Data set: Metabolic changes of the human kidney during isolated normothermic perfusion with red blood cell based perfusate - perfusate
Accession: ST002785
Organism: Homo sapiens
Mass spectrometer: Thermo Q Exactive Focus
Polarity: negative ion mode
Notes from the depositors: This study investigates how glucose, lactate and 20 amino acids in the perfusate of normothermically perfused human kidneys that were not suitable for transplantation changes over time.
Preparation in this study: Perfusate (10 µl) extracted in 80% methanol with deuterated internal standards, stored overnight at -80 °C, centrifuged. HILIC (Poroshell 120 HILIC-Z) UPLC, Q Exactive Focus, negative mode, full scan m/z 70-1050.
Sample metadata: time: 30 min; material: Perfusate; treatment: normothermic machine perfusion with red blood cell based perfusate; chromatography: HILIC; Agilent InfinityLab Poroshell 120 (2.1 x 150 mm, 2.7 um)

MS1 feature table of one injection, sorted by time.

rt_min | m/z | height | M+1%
12.63 | 301.927 | 1.5e5 | -
12.63 | 116.972 | 1.3e5 | -
12.63 | 386.885 | 1.1e5 | -
12.63 | 598.953 | 1.1e5 | -
12.63 | 614.089 | 1.0e5 | -
12.63 | 90.028 | 7.8e4 | -
12.63 | 244.962 | 7.3e4 | -
12.63 | 125.993 | 3.6e4 | -
12.63 | 166.993 | 2.7e5 | -
12.63 | 588.008 | 1.9e5 | -
12.63 | 124.001 | 1.6e5 | -
12.63 | 123.025 | 9.5e4 | -
12.63 | 396.971 | 8.9e4 | -
12.63 | 302.927 | 8.5e4 | -
12.63 | 194.410 | 7.8e4 | -
12.63 | 624.835 | 6.3e4 | -
12.63 | 349.098 | 6.2e4 | -
12.63 | 510.872 | 5.9e4 | -
12.63 | 576.972 | 5.7e4 | -
12.63 | 444.926 | 5.3e4 | -
12.64 | 167.057 | 6.5e4 | -
12.64 | 494.969 | 9.2e4 | -
12.64 | 362.898 | 7.5e4 | -
12.64 | 366.946 | 5.7e4 | -
12.64 | 113.023 | 4.4e4 | -
12.64 | 224.165 | 4.1e4 | -
12.65 | 472.066 | 8.0e4 | -
12.65 | 138.999 | 5.4e4 | -
12.65 | 308.031 | 4.8e4 | -
12.65 | 304.938 | 3.2e4 | -
12.65 | 384.931 | 7.9e4 | -
12.65 | 396.911 | 6.1e4 | -
12.65 | 451.983 | 4.6e4 | -
12.65 | 131.072 | 3.8e4 | -
12.65 | 254.961 | 3.6e4 | -
12.66 | 417.869 | 9.1e4 | -
12.66 | 392.937 | 8.7e4 | -
12.66 | 434.919 | 5.3e4 | -
12.66 | 76.979 | 4.8e4 | -
12.66 | 140.138 | 4.5e4 | -
12.66 | 358.106 | 4.2e4 | -
12.66 | 292.010 | 3.7e4 | -
12.66 | 100.010 | 2.3e5 | -
12.66 | 117.929 | 2.3e5 | -
12.66 | 451.086 | 1.5e5 | -
12.66 | 460.904 | 7.0e4 | -
12.66 | 302.947 | 6.3e4 | -
12.66 | 466.934 | 5.1e4 | -
12.67 | 82.003 | 1.5e5 | -
12.67 | 201.025 | 8.2e4 | -
12.67 | 340.989 | 7.9e4 | -
12.67 | 173.072 | 7.1e4 | -
12.67 | 468.859 | 6.4e4 | -
12.67 | 503.881 | 5.6e4 | -
12.67 | 119.001 | 4.6e4 | -
12.67 | 99.033 | 3.8e4 | -
12.67 | 658.973 | 3.6e4 | -
12.68 | 534.066 | 4.8e4 | -
12.68 | 141.053 | 1.6e5 | -
12.68 | 111.020 | 4.3e4 | -
12.69 | 164.978 | 1.6e5 | -
12.69 | 223.110 | 5.5e4 | -
12.69 | 190.955 | 5.0e4 | -
12.69 | 310.934 | 2.0e5 | -
12.69 | 354.924 | 8.0e4 | -
12.69 | 418.892 | 6.1e4 | -
12.69 | 329.030 | 5.9e4 | -
12.69 | 510.873 | 5.5e4 | -
12.69 | 181.072 | 4.8e4 | -
12.69 | 548.911 | 4.4e4 | -
12.70 | 342.895 | 1.2e5 | -
12.70 | 205.974 | 8.2e4 | -
12.70 | 514.842 | 6.5e4 | -
12.70 | 278.817 | 4.6e4 | -
12.70 | 221.104 | 4.5e4 | -
12.70 | 113.993 | 3.5e4 | -
12.71 | 241.217 | 5.9e4 | -
12.71 | 317.976 | 4.6e4 | -
12.71 | 239.016 | 4.3e4 | -
12.71 | 254.961 | 4.1e4 | -
12.71 | 87.045 | 3.8e4 | -
12.71 | 364.961 | 3.8e4 | -
12.71 | 507.007 | 3.6e4 | -
12.71 | 364.877 | 1.3e5 | -
12.71 | 248.960 | 1.2e5 | -
12.71 | 430.849 | 8.5e4 | -
12.71 | 353.948 | 4.4e4 | -
12.71 | 423.928 | 4.3e4 | -
12.72 | 376.906 | 7.3e4 | -
12.72 | 294.903 | 6.7e4 | -
12.72 | 311.086 | 6.4e4 | -
12.72 | 315.254 | 4.4e4 | -
12.72 | 85.029 | 3.9e4 | -
12.73 | 324.884 | 2.6e5 | -
12.73 | 182.988 | 1.8e5 | -
12.73 | 140.981 | 1.5e5 | -
12.73 | 141.053 | 1.1e5 | -
12.73 | 132.868 | 1.0e5 | -
12.73 | 452.064 | 5.9e4 | -
12.73 | 135.045 | 4.9e4 | -
12.73 | 253.217 | 3.8e4 | -
12.73 | 138.999 | 3.7e4 | -
12.73 | 429.105 | 2.1e5 | -
12.73 | 198.965 | 1.7e5 | -
12.73 | 161.045 | 9.7e4 | -
12.73 | 141.903 | 5.9e4 | -
12.73 | 296.913 | 5.2e4 | -
12.73 | 254.897 | 4.4e4 | -
12.73 | 534.065 | 3.2e4 | -
12.74 | 206.950 | 5.5e4 | -
12.74 | 254.371 | 5.5e4 | -
12.74 | 337.236 | 4.5e4 | -
12.74 | 125.900 | 3.9e4 | -
12.75 | 188.939 | 2.6e5 | -
12.75 | 314.908 | 2.1e5 | -
12.75 | 681.968 | 3.7e4 | -
12.75 | 140.975 | 1.4e5 | -
12.75 | 390.063 | 7.9e4 | -
12.75 | 177.983 | 6.6e4 | -
12.75 | 76.979 | 5.8e4 | -
12.76 | 98.967 | 6.0e4 | -
12.76 | 178.980 | 3.9e4 | -
12.76 | 511.107 | 3.4e4 | -
12.76 | 430.098 | 1.0e5 | -
12.76 | 474.045 | 4.2e4 | -
12.76 | 725.931 | 3.6e4 | -
12.77 | 658.774 | 6.1e4 | -
12.77 | 659.986 | 4.8e4 | -
12.77 | 113.024 | 3.4e4 | -
12.77 | 174.896 | 2.1e5 | -
12.77 | 336.890 | 7.1e4 | -
12.77 | 137.996 | 6.0e4 | -
12.77 | 156.012 | 5.1e4 | -
12.78 | 307.876 | 4.9e4 | -
12.78 | 147.049 | 4.9e4 | -
12.78 | 256.905 | 3.2e4 | -
12.78 | 280.921 | 2.6e5 | -
12.78 | 228.931 | 2.3e5 | -
12.78 | 196.866 | 8.7e4 | -
12.78 | 158.969 | 4.9e4 | -
12.78 | 227.101 | 3.4e4 | -
12.79 | 348.104 | 1.0e5 | -
12.79 | 76.979 | 6.0e4 | -
12.79 | 164.011 | 4.6e4 | -
12.79 | 140.983 | 8.9e4 | -
12.79 | 392.042 | 7.9e4 | -
12.79 | 138.999 | 4.8e4 | -
12.79 | 185.154 | 4.1e4 | -
12.80 | 117.056 | 4.2e4 | -
12.80 | 166.957 | 3.9e4 | -
12.81 | 288.082 | 4.2e4 | -
12.81 | 136.991 | 3.4e4 | -
12.81 | 192.911 | 3.3e4 | -
12.81 | 156.893 | 4.4e4 | -
12.82 | 163.087 | 1.2e5 | -
12.82 | 175.005 | 5.3e4 | -
12.82 | 474.045 | 3.9e4 | -
12.82 | 119.069 | 5.7e4 | -
12.83 | 82.003 | 8.0e4 | -
12.83 | 197.012 | 7.2e4 | -
12.83 | 138.999 | 3.2e4 | -
12.83 | 681.967 | 4.6e4 | -
12.84 | 196.863 | 7.7e4 | -
12.84 | 272.922 | 6.2e4 | -
12.84 | 178.963 | 5.0e4 | -
12.84 | 135.045 | 4.7e4 | -
12.84 | 638.005 | 3.3e4 | -
12.84 | 134.973 | 1.3e5 | -
12.84 | 134.865 | 6.0e4 | -
12.84 | 231.023 | 3.8e4 | -
12.85 | 80.012 | 1.8e5 | -
12.85 | 293.926 | 4.2e4 | -
12.86 | 123.902 | 9.3e4 | -
12.87 | 175.018 | 2.8e5 | -
12.87 | 307.876 | 4.2e4 | -
12.87 | 274.887 | 3.9e4 | -
12.87 | 214.911 | 3.3e4 | -
12.87 | 194.410 | 7.0e4 | -
12.88 | 274.916 | 1.8e5 | -
12.88 | 373.906 | 9.7e4 | -
12.88 | 232.915 | 5.5e4 | -
12.88 | 178.980 | 4.4e4 | -
12.88 | 243.135 | 4.0e4 | -
12.88 | 135.030 | 3.5e4 | -
12.88 | 174.895 | 2.7e5 | -
12.88 | 308.060 | 1.3e5 | -
12.88 | 196.865 | 6.4e4 | -
12.88 | 119.001 | 5.0e4 | -
12.88 | 145.051 | 3.9e4 | -
12.88 | 257.239 | 3.6e4 | -
12.88 | 139.080 | 3.6e4 | -
12.89 | 158.970 | 5.3e4 | -
12.89 | 256.905 | 3.8e4 | -
12.89 | 296.913 | 3.5e4 | -
12.89 | 166.957 | 3.3e4 | -
12.89 | 201.412 | 5.2e4 | -
12.89 | 144.111 | 4.6e4 | -
12.89 | 160.061 | 3.6e4 | -
12.90 | 217.003 | 7.0e4 | -
12.90 | 250.939 | 3.9e4 | -
